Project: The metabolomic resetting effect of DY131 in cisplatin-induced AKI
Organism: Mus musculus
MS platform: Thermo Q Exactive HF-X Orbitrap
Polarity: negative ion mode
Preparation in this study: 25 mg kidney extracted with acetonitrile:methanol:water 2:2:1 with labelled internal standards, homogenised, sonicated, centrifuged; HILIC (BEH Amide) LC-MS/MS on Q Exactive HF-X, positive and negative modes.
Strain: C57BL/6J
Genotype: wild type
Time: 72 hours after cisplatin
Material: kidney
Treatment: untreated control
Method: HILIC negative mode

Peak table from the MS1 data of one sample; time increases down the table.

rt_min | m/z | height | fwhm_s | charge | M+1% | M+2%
2.23 | 299.070 | 4.2e4 | 13 | - | - | -
2.23 | 170.081 | 4.0e4 | 15 | - | - | -
2.25 | 204.069 | 1.7e5 | 21 | - | - | -
2.25 | 822.566 | 7.8e4 | 8 | - | - | -
2.25 | 838.560 | 5.9e4 | 7 | - | - | -
2.25 | 158.910 | 2.3e4 | 9 | - | - | -
2.26 | 173.117 | 2.1e5 | 11 | - | - | -
2.26 | 80.964 | 1.6e5 | 20 | - | - | -
2.26 | 768.545 | 1.5e5 | 14 | - | - | -
2.26 | 178.123 | 7.4e4 | 6 | - | - | -
2.26 | 251.114 | 4.0e4 | 21 | - | - | -
2.28 | 326.187 | 5.5e4 | 30 | - | - | -
2.28 | 249.062 | 5.3e4 | 7 | - | - | -
2.29 | 265.056 | 4.8e4 | 17 | - | - | -
2.29 | 261.007 | 4.4e4 | 15 | - | - | -
2.29 | 193.008 | 2.8e4 | 5 | - | - | -
2.31 | 96.008 | 1.4e5 | 50 | - | - | -
2.31 | 278.052 | 1.0e5 | 13 | - | - | -
2.31 | 820.599 | 8.8e4 | 7 | - | - | -
2.31 | 279.035 | 2.9e4 | 12 | - | - | -
2.31 | 167.118 | 2.9e4 | 8 | - | - | -
2.34 | 845.610 | 1.8e5 | 41 | 1 | 52 | -
2.34 | 130.013 | 9.0e4 | 37 | - | - | -
2.34 | 298.156 | 3.6e4 | 9 | - | - | -
2.34 | 78.918 | 3.3e4 | 34 | - | - | -
2.34 | 218.067 | 2.8e4 | 5 | - | - | -
2.35 | 191.978 | 8.2e4 | 15 | - | - | -
2.35 | 275.959 | 7.6e4 | 12 | - | - | -
2.35 | 250.946 | 4.3e4 | 5 | - | - | -
2.35 | 281.139 | 3.4e4 | 11 | - | - | -
2.35 | 227.201 | 2.9e4 | 5 | - | - | -
2.35 | 182.092 | 2.7e4 | 10 | - | - | -
2.35 | 169.011 | 2.5e4 | 7 | - | - | -
2.37 | 814.558 | 8.3e4 | 13 | - | - | -
2.38 | 156.000 | 6.8e4 | 20 | - | - | -
2.38 | 142.050 | 6.3e4 | 6 | - | - | -
2.38 | 275.052 | 4.1e4 | 23 | - | - | -
2.38 | 153.029 | 3.3e4 | 7 | - | - | -
2.40 | 741.525 | 9.8e4 | 29 | - | - | -
2.41 | 468.859 | 1.2e5 | 13 | - | - | -
2.41 | 372.042 | 6.3e4 | 9 | - | - | -
2.41 | 160.024 | 3.7e4 | 8 | - | - | -
2.41 | 192.974 | 2.4e4 | 7 | - | - | -
2.43 | 804.612 | 7.1e4 | 11 | - | - | -
2.43 | 144.029 | 4.6e4 | 14 | - | - | -
2.43 | 91.029 | 3.2e4 | 12 | - | - | -
2.43 | 539.176 | 2.7e4 | 8 | - | - | -
2.44 | 470.855 | 1.9e5 | 13 | - | - | -
2.44 | 472.851 | 1.6e5 | 11 | - | - | -
2.44 | 790.561 | 1.4e5 | 14 | 1 | 50 | -
2.44 | 718.538 | 4.9e4 | 17 | - | - | -
2.44 | 228.009 | 3.1e4 | 19 | - | - | -
2.44 | 476.278 | 3.1e4 | 8 | - | - | -
2.44 | 72.008 | 2.3e4 | 9 | - | - | -
2.46 | 605.405 | 9.8e4 | 9 | 1 | 35 | -
2.46 | 240.160 | 9.7e4 | 25 | - | - | -
2.46 | 210.043 | 9.3e4 | 7 | - | - | -
2.46 | 235.973 | 3.3e4 | 9 | - | - | -
2.47 | 182.012 | 1.5e5 | 8 | - | - | -
2.47 | 97.039 | 7.5e4 | 15 | - | - | -
2.47 | 121.991 | 6.9e4 | 13 | - | - | -
2.47 | 262.057 | 3.6e4 | 18 | - | - | -
2.49 | 742.538 | 1.6e5 | 30 | 1 | 44 | -
2.50 | 714.506 | 1.6e5 | 19 | 1 | 49 | -
2.50 | 248.079 | 1.0e5 | 13 | 2 | 35 | -
2.50 | 324.077 | 7.5e4 | 24 | - | - | -
2.50 | 165.054 | 7.4e4 | 4 | - | - | -
2.50 | 723.478 | 6.6e4 | 6 | - | - | -
2.50 | 474.850 | 6.4e4 | 12 | - | - | -
2.50 | 469.100 | 3.4e4 | 8 | - | - | -
2.50 | 471.860 | 2.2e4 | 5 | - | - | -
2.52 | 180.999 | 2.3e5 | 40 | - | - | -
2.52 | 156.990 | 1.4e5 | 39 | - | - | -
2.52 | 179.037 | 9.6e4 | 20 | - | - | -
2.52 | 110.024 | 6.9e4 | 10 | - | - | -
2.52 | 283.083 | 5.7e4 | 37 | - | - | -
2.52 | 253.031 | 5.1e4 | 11 | - | - | -
2.52 | 310.174 | 3.4e4 | 5 | - | - | -
2.52 | 712.491 | 3.2e4 | 5 | - | - | -
2.53 | 124.039 | 6.1e4 | 11 | - | - | -
2.53 | 254.176 | 5.3e4 | 19 | - | - | -
2.53 | 734.474 | 4.7e4 | 6 | - | - | -
2.55 | 169.016 | 9.4e4 | 6 | - | - | -
2.55 | 285.055 | 5.9e4 | 9 | - | - | -
2.55 | 258.044 | 5.4e4 | 8 | - | - | -
2.55 | 276.036 | 4.2e4 | 7 | - | - | -
2.56 | 257.077 | 2.5e5 | 6 | - | - | -
2.56 | 251.078 | 1.5e5 | 7 | - | - | -
2.56 | 161.045 | 1.2e5 | 95 | - | - | -
2.56 | 226.012 | 9.0e4 | 35 | - | - | -
2.56 | 226.996 | 7.3e4 | 17 | - | - | -
2.56 | 254.015 | 5.0e4 | 16 | - | - | -
2.56 | 218.006 | 4.6e4 | 18 | - | - | -
2.56 | 158.910 | 2.9e4 | 10 | - | - | -
2.58 | 84.008 | 1.3e5 | 34 | - | - | -
2.58 | 239.077 | 5.4e4 | 8 | - | - | -
2.58 | 162.040 | 4.3e4 | 25 | - | - | -
2.58 | 760.488 | 3.5e4 | 7 | - | - | -
2.60 | 189.052 | 2.4e5 | 5 | - | - | -
2.60 | 154.025 | 1.9e5 | 6 | - | - | -
